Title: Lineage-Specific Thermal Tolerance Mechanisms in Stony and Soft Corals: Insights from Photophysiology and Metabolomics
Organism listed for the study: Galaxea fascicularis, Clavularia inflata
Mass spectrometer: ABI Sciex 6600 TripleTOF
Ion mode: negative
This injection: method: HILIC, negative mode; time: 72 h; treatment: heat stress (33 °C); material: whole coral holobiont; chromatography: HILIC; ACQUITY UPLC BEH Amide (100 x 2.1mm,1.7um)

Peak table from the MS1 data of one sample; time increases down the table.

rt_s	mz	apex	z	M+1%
309	618.358	5.0e3	1	32
309	319.186	4.3e3	-	-
309	879.564	2.9e3	-	-
309	446.221	2.6e3	1	30
309	233.077	2.5e3	-	-
310	668.317	1.5e4	1	39
310	691.359	4.2e3	-	-
310	330.139	2.9e3	-	-
310	315.128	9.2e3	-	-
310	337.904	6.3e3	-	-
311	476.233	1.1e4	1	19
311	514.263	5.3e3	1	24
312	167.020	8.4e3	-	-
312	443.245	3.0e3	-	-
312	628.359	2.5e3	-	-
312	452.110	2.5e3	-	-
312	251.127	1.3e4	1	12
312	116.929	5.7e3	-	-
313	353.011	4.9e3	-	-
313	416.129	4.1e3	-	-
313	782.345	3.6e3	1	31
313	216.050	2.9e3	-	-
313	566.251	2.5e3	-	-
314	428.139	1.9e4	-	-
314	488.160	6.0e3	1	15
314	464.115	5.6e3	1	20
314	194.905	4.4e3	-	-
314	657.166	4.7e3	1	18
315	344.181	3.4e3	-	-
315	339.902	2.8e3	-	-
316	429.232	4.1e3	-	-
316	388.098	3.6e3	-	-
316	635.301	2.6e3	-	-
316	358.196	2.5e3	-	-
317	415.119	4.2e4	1	16
317	569.244	3.2e3	1	42
317	673.228	2.0e4	-	-
317	344.006	1.4e4	-	-
317	329.058	6.3e3	-	-
317	307.076	5.4e3	-	-
317	374.202	4.5e3	-	-
317	742.405	3.8e3	-	-
317	619.274	3.2e3	-	-
317	145.013	3.1e3	-	-
318	511.150	2.6e4	1	22
318	611.224	1.9e4	1	26
318	348.053	1.7e4	1	17
318	497.155	8.8e3	-	-
318	326.075	8.5e3	-	-
318	243.312	7.8e3	-	-
318	270.077	6.5e3	1	13
318	347.059	4.0e3	-	-
318	185.067	3.7e3	-	-
318	461.139	2.9e3	-	-
319	226.071	3.4e4	1	9
319	200.092	2.0e4	-	-
319	527.123	1.4e4	1	20
319	182.081	1.4e4	-	-
319	168.065	1.2e4	-	-
319	167.058	1.2e4	-	-
319	282.036	6.2e3	1	28
319	587.277	3.3e3	1	31
319	264.027	3.3e3	-	-
320	205.081	4.2e3	-	-
320	515.151	4.1e3	-	-
320	615.307	3.8e3	1	50
320	396.126	3.8e3	-	-
320	515.241	3.2e3	-	-
320	211.028	1.3e4	1	8
320	686.387	5.9e3	1	28
320	683.444	2.7e3	-	-
321	264.054	8.2e3	-	-
322	162.022	3.0e4	1	6
322	433.184	1.1e4	1	22
322	246.060	6.3e3	-	-
322	270.155	4.9e3	-	-
323	196.027	2.4e4	1	8
323	233.983	2.2e4	-	-
323	289.949	4.2e3	-	-
323	371.894	3.5e3	-	-
323	217.990	6.1e3	-	-
323	358.196	4.6e3	-	-
323	261.978	2.6e3	-	-
324	183.124	6.9e3	1	9
326	536.737	9.1e3	-	-
326	636.694	6.3e3	1	10
326	674.648	4.6e3	1	16
326	496.803	2.9e3	-	-
326	538.728	2.8e3	-	-
326	192.956	2.6e3	-	-
327	394.867	3.2e4	1	8
327	336.821	2.9e4	1	4
327	490.854	2.5e4	1	11
327	434.799	2.4e4	1	6
327	532.776	2.0e4	-	-
327	160.949	1.7e4	-	-
327	630.754	1.6e4	1	16
327	436.777	1.6e4	-	-
327	298.862	1.4e4	-	-
327	534.756	1.4e4	-	-
